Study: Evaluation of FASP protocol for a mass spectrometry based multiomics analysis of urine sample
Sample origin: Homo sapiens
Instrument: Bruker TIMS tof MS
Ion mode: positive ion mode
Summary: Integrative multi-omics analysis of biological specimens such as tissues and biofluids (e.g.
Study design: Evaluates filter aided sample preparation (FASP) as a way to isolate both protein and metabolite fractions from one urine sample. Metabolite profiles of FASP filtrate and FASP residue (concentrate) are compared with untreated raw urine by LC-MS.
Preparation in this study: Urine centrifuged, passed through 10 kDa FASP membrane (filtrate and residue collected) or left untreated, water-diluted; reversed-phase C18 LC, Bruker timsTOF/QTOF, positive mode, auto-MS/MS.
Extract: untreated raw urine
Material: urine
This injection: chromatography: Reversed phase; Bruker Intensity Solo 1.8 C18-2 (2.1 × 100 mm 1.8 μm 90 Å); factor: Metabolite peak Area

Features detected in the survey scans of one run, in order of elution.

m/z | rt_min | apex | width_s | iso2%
624.328 | 9.87 | 7.4e3 | 9 | -
259.169 | 9.87 | 6.7e3 | 5 | -
255.207 | 9.87 | 4.4e3 | 9 | -
448.299 | 9.87 | 4.0e3 | 8 | -
303.191 | 9.87 | 3.5e3 | 8 | -
304.186 | 9.87 | 3.0e3 | 11 | -
302.170 | 9.88 | 9.7e3 | 9 | -
312.079 | 9.88 | 7.8e3 | 10 | -
466.245 | 9.88 | 6.7e3 | 8 | -
272.088 | 9.88 | 1.9e3 | 6 | -
329.152 | 9.88 | 1.8e3 | 10 | -
481.217 | 9.89 | 3.0e3 | 5 | -
500.181 | 9.89 | 2.7e3 | 9 | -
529.254 | 9.90 | 2.2e3 | 8 | -
384.268 | 9.91 | 3.5e3 | 6 | -
277.211 | 9.91 | 2.1e3 | 10 | -
115.052 | 9.92 | 3.1e3 | 15 | -
276.155 | 9.92 | 1.8e3 | 7 | -
393.184 | 9.93 | 2.6e3 | 10 | -
355.111 | 9.93 | 2.6e3 | 9 | -
310.160 | 9.93 | 2.1e3 | 8 | -
217.155 | 9.93 | 2.0e3 | 10 | -
46.064 | 9.93 | 1.8e3 | 8 | -
235.165 | 9.94 | 8.7e3 | 10 | -
189.161 | 9.94 | 2.9e3 | 10 | -
323.086 | 9.94 | 1.9e3 | 9 | -
569.118 | 9.95 | 5.5e3 | 9 | -
371.107 | 9.95 | 4.1e3 | 9 | -
437.208 | 9.95 | 3.5e3 | 8 | -
203.176 | 9.95 | 2.1e3 | 10 | -
300.194 | 9.96 | 3.1e3 | 4 | -
547.136 | 9.96 | 3.1e3 | 9 | -
283.168 | 9.96 | 2.6e3 | 6 | -
287.196 | 9.96 | 2.3e3 | 10 | -
384.178 | 9.96 | 2.1e3 | 5 | -
219.171 | 9.96 | 2.0e3 | 7 | -
251.124 | 9.97 | 2.6e3 | 10 | -
295.222 | 9.98 | 1.8e3 | 9 | -
247.176 | 10.00 | 6.0e3 | 8 | -
173.057 | 10.00 | 3.2e3 | 10 | -
571.133 | 10.01 | 9.2e3 | 11 | 9
613.386 | 10.01 | 3.6e3 | 6 | -
180.099 | 10.01 | 2.6e3 | 8 | -
570.120 | 10.01 | 1.7e3 | 9 | -
330.182 | 10.02 | 6.3e3 | 7 | -
185.057 | 10.02 | 3.9e3 | 9 | -
335.086 | 10.02 | 3.2e3 | 9 | -
566.178 | 10.02 | 2.5e3 | 10 | -
233.077 | 10.03 | 8.2e3 | 10 | -
411.194 | 10.03 | 5.1e3 | 10 | -
225.181 | 10.03 | 5.1e3 | 6 | -
261.202 | 10.03 | 3.5e3 | 5 | -
271.201 | 10.03 | 3.2e3 | 9 | -
305.181 | 10.03 | 2.4e3 | 8 | -
215.067 | 10.03 | 2.2e3 | 10 | -
263.160 | 10.03 | 2.2e3 | 9 | -
265.176 | 10.03 | 2.2e3 | 3 | -
596.370 | 10.03 | 1.8e3 | 6 | -
401.210 | 10.04 | 9.0e3 | 5 | 8
459.213 | 10.04 | 7.8e3 | 11 | -
205.176 | 10.04 | 4.8e3 | 11 | -
243.192 | 10.04 | 3.0e3 | 5 | -
355.257 | 10.04 | 2.6e3 | 7 | -
207.171 | 10.04 | 2.4e3 | 7 | -
233.114 | 10.04 | 2.3e3 | 9 | -
437.232 | 10.04 | 2.2e3 | 5 | -
363.195 | 10.04 | 1.8e3 | 10 | -
291.116 | 10.05 | 9.5e3 | 8 | -
382.253 | 10.05 | 2.1e3 | 6 | -
366.258 | 10.05 | 2.0e3 | 9 | -
557.316 | 10.06 | 7.4e3 | 5 | 10
309.202 | 10.06 | 2.5e3 | 9 | -
504.178 | 10.06 | 2.3e3 | 8 | -
476.184 | 10.07 | 5.2e3 | 10 | -
366.168 | 10.07 | 1.8e3 | 5 | -
256.259 | 10.10 | 1.9e3 | 5 | -
476.224 | 10.11 | 8.0e3 | 6 | -
274.737 | 10.11 | 7.4e3 | 4 | -
404.191 | 10.11 | 2.5e3 | 10 | -
735.545 | 10.11 | 2.2e3 | 4 | -
93.053 | 10.12 | 2.8e3 | 8 | -
419.221 | 10.12 | 2.5e3 | 4 | -
460.216 | 10.12 | 2.4e3 | 10 | -
500.241 | 10.12 | 2.4e3 | 10 | -
505.196 | 10.13 | 4.1e3 | 10 | -
289.175 | 10.13 | 3.6e3 | 5 | -
381.206 | 10.13 | 2.2e3 | 10 | 26
543.247 | 10.13 | 2.1e3 | 8 | -
303.079 | 10.14 | 2.4e3 | 8 | -
306.201 | 10.15 | 5.5e3 | 9 | -
230.672 | 10.16 | 3.6e3 | 3 | -
212.234 | 10.17 | 3.4e3 | 5 | -
637.346 | 10.17 | 1.8e3 | 9 | -
367.130 | 10.18 | 7.8e3 | 10 | -
299.192 | 10.18 | 3.6e3 | 10 | -
285.163 | 10.18 | 2.6e3 | 6 | -
367.214 | 10.19 | 2.5e3 | 6 | 23
531.302 | 10.20 | 6.6e3 | 5 | -
533.263 | 10.20 | 3.3e3 | 10 | -
237.181 | 10.20 | 2.8e3 | 12 | -
317.242 | 10.20 | 2.2e3 | 11 | -
299.232 | 10.21 | 3.1e3 | 11 | -
407.197 | 10.22 | 3.8e3 | 8 | -
429.178 | 10.22 | 3.4e3 | 5 | -
362.321 | 10.22 | 2.2e3 | 5 | -
453.202 | 10.23 | 2.3e3 | 13 | -
321.173 | 10.24 | 4.7e3 | 10 | -
334.290 | 10.24 | 4.2e3 | 5 | -
233.114 | 10.24 | 1.9e3 | 6 | -
403.315 | 10.24 | 1.8e3 | 5 | -
344.274 | 10.25 | 6.3e3 | 5 | -
368.274 | 10.25 | 5.4e3 | 4 | -
615.364 | 10.25 | 3.6e3 | 9 | -
597.354 | 10.25 | 3.5e3 | 9 | -
373.268 | 10.25 | 3.2e3 | 11 | -
385.304 | 10.25 | 2.4e3 | 9 | -
293.132 | 10.26 | 4.1e3 | 7 | -
251.122 | 10.28 | 3.4e3 | 19 | -
242.244 | 10.28 | 2.3e3 | 6 | -
327.138 | 10.29 | 1.8e3 | 10 | -
61.039 | 10.30 | 6.9e3 | 11 | -
57.069 | 10.30 | 2.6e3 | 9 | -
62.059 | 10.30 | 2.0e3 | 12 | -
177.037 | 10.31 | 5.2e3 | 9 | -
159.026 | 10.31 | 3.6e3 | 3 | -
353.188 | 10.31 | 3.4e3 | 13 | 40
315.175 | 10.31 | 3.4e3 | 9 | -
199.018 | 10.31 | 2.8e3 | 10 | -
83.084 | 10.31 | 2.8e3 | 8 | -
379.205 | 10.31 | 2.7e3 | 9 | -
577.216 | 10.31 | 2.6e3 | 4 | -
139.146 | 10.31 | 2.6e3 | 9 | -
371.141 | 10.31 | 2.3e3 | 4 | -
393.218 | 10.31 | 2.0e3 | 10 | -
311.192 | 10.31 | 1.8e3 | 4 | -
519.212 | 10.32 | 5.5e3 | 8 | -
295.147 | 10.32 | 4.3e3 | 8 | -
514.257 | 10.32 | 2.3e3 | 10 | -
511.282 | 10.32 | 2.2e3 | 10 | -
386.283 | 10.32 | 1.7e3 | 3 | -
490.200 | 10.32 | 2.7e3 | 9 | -
289.211 | 10.33 | 5.2e3 | 9 | -
465.241 | 10.33 | 4.0e3 | 9 | -
197.078 | 10.33 | 2.1e3 | 8 | -
487.222 | 10.36 | 4.8e3 | 4 | -
485.228 | 10.36 | 4.1e3 | 5 | -
355.257 | 10.36 | 2.1e3 | 10 | -
466.190 | 10.36 | 1.8e3 | 7 | -
266.168 | 10.37 | 4.5e3 | 8 | -
226.177 | 10.37 | 2.1e3 | 7 | -
340.110 | 10.38 | 4.3e3 | 15 | -
491.254 | 10.38 | 2.6e3 | 11 | -
453.166 | 10.39 | 9.2e3 | 11 | -
321.200 | 10.39 | 3.0e3 | 9 | -
557.261 | 10.39 | 1.8e3 | 5 | -
357.273 | 10.40 | 5.3e3 | 11 | -
318.129 | 10.40 | 4.5e3 | 10 | -
165.088 | 10.40 | 3.8e3 | 9 | -
320.183 | 10.40 | 2.7e3 | 10 | -
288.285 | 10.41 | 2.2e3 | 6 | -
200.234 | 10.42 | 1.9e3 | 6 | -
175.145 | 10.43 | 1.8e3 | 4 | -
433.252 | 10.44 | 4.5e3 | 10 | -
476.184 | 10.44 | 3.1e3 | 9 | -
495.288 | 10.44 | 2.1e3 | 10 | -
288.249 | 10.44 | 8.4e3 | 6 | -
626.344 | 10.44 | 6.2e3 | 5 | 11
445.236 | 10.44 | 2.1e3 | 4 | -
629.380 | 10.44 | 2.1e3 | 4 | -
271.201 | 10.46 | 4.3e3 | 5 | -
369.146 | 10.46 | 3.2e3 | 9 | -
409.215 | 10.46 | 2.8e3 | 3 | -
275.233 | 10.46 | 2.3e3 | 4 | -
251.197 | 10.46 | 2.0e3 | 11 | -
324.246 | 10.46 | 1.8e3 | 6 | -
427.226 | 10.46 | 3.2e3 | 10 | -
253.191 | 10.46 | 2.4e3 | 5 | -
81.069 | 10.46 | 2.3e3 | 13 | -
410.284 | 10.46 | 1.9e3 | 5 | -
488.226 | 10.46 | 1.9e3 | 4 | -
315.129 | 10.48 | 1.8e3 | 8 | -
343.194 | 10.51 | 3.6e3 | 7 | -
459.267 | 10.51 | 2.5e3 | 10 | -
413.174 | 10.51 | 2.5e3 | 5 | -
573.329 | 10.52 | 8.8e3 | 10 | -
451.262 | 10.52 | 4.9e3 | 10 | -
301.248 | 10.52 | 4.4e3 | 10 | -
283.237 | 10.52 | 3.5e3 | 10 | -
430.288 | 10.52 | 2.1e3 | 7 | -
1047.570 | 10.52 | 2.0e3 | 3 | -
319.185 | 10.52 | 2.0e3 | 11 | -
495.215 | 10.52 | 1.8e3 | 10 | -
477.277 | 10.53 | 7.1e3 | 10 | 8
323.179 | 10.53 | 2.7e3 | 11 | -
355.203 | 10.53 | 2.5e3 | 10 | -
267.119 | 10.53 | 2.4e3 | 12 | -
555.319 | 10.53 | 1.9e3 | 10 | -
416.198 | 10.54 | 1.8e3 | 9 | -
476.184 | 10.55 | 5.4e3 | 9 | -
253.137 | 10.56 | 4.3e3 | 11 | -
466.190 | 10.56 | 2.8e3 | 8 | -
368.183 | 10.59 | 8.0e3 | 6 | 5
288.285 | 10.59 | 3.1e3 | 4 | -
164.035 | 10.59 | 1.8e3 | 8 | -
386.193 | 10.60 | 6.9e3 | 6 | -
272.254 | 10.60 | 3.7e3 | 6 | -
368.274 | 10.60 | 3.5e3 | 5 | -
224.124 | 10.60 | 3.4e3 | 3 | -
344.183 | 10.60 | 2.9e3 | 9 | -
299.105 | 10.60 | 2.7e3 | 10 | -
246.106 | 10.60 | 2.0e3 | 5 | -
415.209 | 10.62 | 1.8e3 | 10 | -
376.206 | 10.62 | 2.1e3 | 8 | -
436.188 | 10.62 | 1.7e3 | 10 | -
165.975 | 10.63 | 2.2e3 | 10 | -
557.317 | 10.65 | 5.0e3 | 6 | 13
405.257 | 10.65 | 4.6e3 | 8 | -
393.145 | 10.65 | 2.0e3 | 6 | -
213.019 | 10.66 | 4.2e3 | 10 | -
344.274 | 10.66 | 2.2e3 | 5 | -
485.260 | 10.66 | 2.2e3 | 6 | -
169.987 | 10.66 | 1.8e3 | 6 | -
230.244 | 10.67 | 2.9e3 | 6 | -
505.196 | 10.67 | 2.0e3 | 4 | -
441.202 | 10.68 | 3.4e3 | 11 | -
238.176 | 10.69 | 3.3e3 | 10 | -
281.168 | 10.69 | 2.5e3 | 5 | -
414.206 | 10.70 | 8.5e3 | 10 | -
299.192 | 10.70 | 3.3e3 | 10 | -
321.173 | 10.70 | 3.0e3 | 4 | -
135.011 | 10.70 | 2.0e3 | 10 | -
506.230 | 10.71 | 1.8e3 | 3 | -
214.012 | 10.72 | 3.4e3 | 10 | -
897.486 | 10.73 | 1.8e3 | 4 | -
933.394 | 10.74 | 5.4e3 | 10 | 18
270.137 | 10.74 | 3.9e3 | 7 | -
739.467 | 10.74 | 3.3e3 | 4 | -
758.480 | 10.74 | 3.3e3 | 4 | -
153.052 | 10.74 | 2.1e3 | 12 | -
291.116 | 10.74 | 1.9e3 | 7 | -
735.383 | 10.75 | 3.3e3 | 10 | 19
369.146 | 10.76 | 3.8e3 | 12 | -
445.163 | 10.77 | 4.3e3 | 12 | -
304.280 | 10.77 | 1.9e3 | 6 | -
462.190 | 10.78 | 4.2e3 | 11 | -
911.301 | 10.78 | 2.8e3 | 5 | -
332.274 | 10.78 | 2.7e3 | 4 | -
483.118 | 10.78 | 2.4e3 | 10 | -
275.121 | 10.79 | 1.9e3 | 8 | -
268.259 | 10.81 | 3.4e3 | 8 | -
311.142 | 10.82 | 2.8e3 | 8 | -
221.071 | 10.82 | 2.4e3 | 10 | -
215.161 | 10.82 | 2.1e3 | 5 | -
757.476 | 10.83 | 7.9e3 | 5 | 17
215.176 | 10.83 | 5.9e3 | 10 | -
199.145 | 10.83 | 3.4e3 | 6 | -
523.280 | 10.83 | 2.0e3 | 9 | -
61.039 | 10.84 | 5.2e3 | 11 | -
62.059 | 10.84 | 2.2e3 | 9 | -
581.447 | 10.84 | 1.9e3 | 4 | -
957.494 | 10.85 | 2.5e3 | 6 | -
505.211 | 10.85 | 2.5e3 | 5 | -
509.278 | 10.85 | 2.2e3 | 7 | -
835.395 | 10.85 | 1.9e3 | 6 | -
351.258 | 10.86 | 1.8e3 | 6 | -
897.485 | 10.87 | 6.6e3 | 5 | 22
335.189 | 10.92 | 2.5e3 | 9 | -
413.172 | 10.94 | 5.2e3 | 11 | -
993.538 | 10.97 | 5.0e3 | 4 | 29
897.485 | 10.98 | 6.5e3 | 3 | 26
950.532 | 10.98 | 4.4e3 | 4 | 17
741.473 | 10.98 | 1.9e3 | 3 | -
409.143 | 10.99 | 7.1e3 | 8 | -
265.175 | 10.99 | 1.9e3 | 12 | -
313.207 | 11.01 | 3.8e3 | 10 | -
269.186 | 11.01 | 2.8e3 | 10 | -
317.243 | 11.02 | 6.8e3 | 11 | -
475.261 | 11.02 | 3.7e3 | 5 | -
300.236 | 11.02 | 2.6e3 | 10 | -
335.253 | 11.02 | 2.5e3 | 3 | -
184.071 | 11.13 | 8.6e3 | 2 | -
45.033 | 11.13 | 7.3e3 | 3 | -
209.113 | 11.13 | 5.1e3 | 2 | -
57.069 | 11.13 | 4.2e3 | 2 | -
281.222 | 11.13 | 2.8e3 | 3 | -
69.069 | 11.13 | 2.2e3 | 3 | -
38.963 | 11.13 | 2.2e3 | 3 | -
67.053 | 11.13 | 2.1e3 | 2 | -
71.084 | 11.13 | 1.8e3 | 2 | -
533.264 | 11.14 | 5.6e3 | 11 | 9
571.314 | 11.14 | 3.2e3 | 11 | -
297.180 | 11.15 | 1.9e3 | 10 | -
510.262 | 11.17 | 1.9e3 | 13 | -
325.157 | 11.20 | 2.7e3 | 6 | -
279.227 | 11.20 | 1.9e3 | 4 | -
299.196 | 11.21 | 3.3e3 | 6 | -
515.216 | 11.21 | 2.7e3 | 4 | -
455.257 | 11.21 | 2.1e3 | 4 | -
203.176 | 11.21 | 1.9e3 | 5 | -
315.248 | 11.21 | 1.8e3 | 6 | -
437.208 | 11.22 | 3.7e3 | 6 | -
331.110 | 11.22 | 2.1e3 | 4 | -
557.334 | 11.23 | 2.1e3 | 5 | -
443.218 | 11.29 | 2.2e3 | 5 | -
472.294 | 11.32 | 3.3e3 | 5 | -
455.256 | 11.32 | 1.8e3 | 5 | -
513.259 | 11.33 | 3.5e3 | 5 | -
473.267 | 11.33 | 1.8e3 | 5 | -
285.253 | 11.33 | 7.7e3 | 11 | -
519.285 | 11.33 | 3.0e3 | 4 | -
455.218 | 11.33 | 1.8e3 | 4 | -
320.225 | 11.35 | 2.6e3 | 6 | -
324.115 | 11.37 | 2.2e3 | 13 | -
257.222 | 11.37 | 1.8e3 | 5 | -
336.245 | 11.39 | 2.1e3 | 8 | -
430.288 | 11.45 | 2.4e3 | 5 | -
513.258 | 11.45 | 2.3e3 | 4 | -
917.571 | 11.45 | 1.9e3 | 3 | 27
355.258 | 11.45 | 1.9e3 | 3 | -
517.232 | 11.50 | 3.8e3 | 4 | -
555.282 | 11.51 | 2.0e3 | 4 | -
251.177 | 11.53 | 2.2e3 | 13 | -
449.246 | 11.58 | 1.8e3 | 5 | -
221.186 | 11.63 | 1.9e3 | 6 | -
302.264 | 11.64 | 3.6e3 | 8 | -
432.252 | 11.65 | 1.9e3 | 6 | -
397.216 | 11.68 | 3.3e3 | 6 | -
489.238 | 11.69 | 2.6e3 | 5 | -
255.207 | 11.69 | 2.8e3 | 7 | -
412.314 | 11.75 | 2.4e3 | 6 | -
269.185 | 11.76 | 2.0e3 | 7 | -
438.211 | 11.78 | 2.9e3 | 5 | -
203.176 | 11.79 | 6.0e3 | 13 | -
223.060 | 11.79 | 2.5e3 | 9 | -
207.029 | 11.79 | 2.2e3 | 9 | -
273.217 | 11.81 | 3.6e3 | 5 | -
374.357 | 11.81 | 2.3e3 | 6 | -
419.197 | 11.86 | 1.9e3 | 8 | -
297.162 | 12.02 | 1.8e3 | 12 | -
327.136 | 12.13 | 1.7e3 | 3 | -
387.174 | 12.21 | 6.7e3 | 10 | 7
795.322 | 12.28 | 2.1e3 | 5 | -
531.211 | 12.28 | 2.0e3 | 5 | -
105.068 | 12.28 | 1.8e3 | 10 | -
463.225 | 12.29 | 3.8e3 | 6 | -
597.355 | 12.30 | 3.2e3 | 9 | -
485.339 | 12.38 | 2.6e3 | 95 | -
161.093 | 12.38 | 2.2e3 | 10 | -
463.225 | 12.46 | 4.3e3 | 4 | 9
531.212 | 12.46 | 1.9e3 | 4 | -
277.175 | 12.47 | 3.9e3 | 9 | -
291.115 | 12.48 | 4.5e3 | 11 | -
317.167 | 12.48 | 3.1e3 | 10 | -
251.124 | 12.50 | 6.0e3 | 10 | -
368.110 | 12.58 | 1.8e3 | 23 | -
332.326 | 12.61 | 3.1e3 | 6 | -
284.326 | 12.63 | 1.7e3 | 6 | -
397.288 | 12.64 | 2.4e3 | 92 | -
270.311 | 12.65 | 1.9e3 | 6 | -
245.074 | 12.69 | 2.7e3 | 10 | -
338.261 | 12.70 | 3.1e3 | 10 | -
421.213 | 12.74 | 1.8e3 | 4 | -
277.173 | 12.80 | 1.9e3 | 12 | -
187.109 | 12.84 | 1.9e3 | 10 | -
227.100 | 12.85 | 3.6e3 | 11 | -
311.180 | 12.86 | 1.9e3 | 10 | -
338.261 | 12.94 | 2.0e3 | 10 | -
336.245 | 12.96 | 2.3e3 | 10 | -
435.192 | 12.97 | 6.4e3 | 5 | 5
398.058 | 13.07 | 2.2e3 | 26 | -
376.076 | 13.11 | 5.1e3 | 18 | -
435.192 | 13.11 | 4.5e3 | 5 | -
336.245 | 13.11 | 2.0e3 | 11 | -
274.139 | 13.11 | 2.0e3 | 14 | -
355.098 | 13.16 | 3.1e3 | 23 | -
296.121 | 13.17 | 2.5e3 | 16 | -
453.160 | 13.27 | 4.7e3 | 11 | -
437.186 | 13.28 | 8.8e3 | 10 | 6
415.204 | 13.28 | 2.2e3 | 10 | -
310.230 | 13.32 | 2.2e3 | 11 | -
239.158 | 13.35 | 2.7e3 | 11 | -
269.074 | 13.52 | 1.9e3 | 11 | -
502.285 | 13.56 | 3.8e3 | 6 | 9
318.235 | 13.66 | 4.8e3 | 11 | -
219.171 | 13.67 | 2.0e3 | 11 | -
316.219 | 14.02 | 3.1e3 | 11 | -
414.294 | 14.02 | 2.1e3 | 33 | -
320.251 | 14.12 | 7.7e3 | 11 | 4
441.314 | 14.19 | 3.0e3 | 120 | -
328.219 | 14.36 | 2.6e3 | 10 | -
376.076 | 14.37 | 4.8e3 | 23 | -
280.259 | 14.40 | 2.2e3 | 15 | -
398.058 | 14.43 | 3.0e3 | 23 | 11
355.098 | 14.43 | 2.8e3 | 22 | -
296.121 | 14.43 | 2.3e3 | 23 | -
200.198 | 14.46 | 8.4e3 | 12 | -
316.219 | 14.48 | 2.5e3 | 10 | -
385.828 | 14.51 | 1.9e3 | 11 | -
480.301 | 14.53 | 2.0e3 | 8 | -
317.203 | 14.54 | 1.8e3 | 11 | -
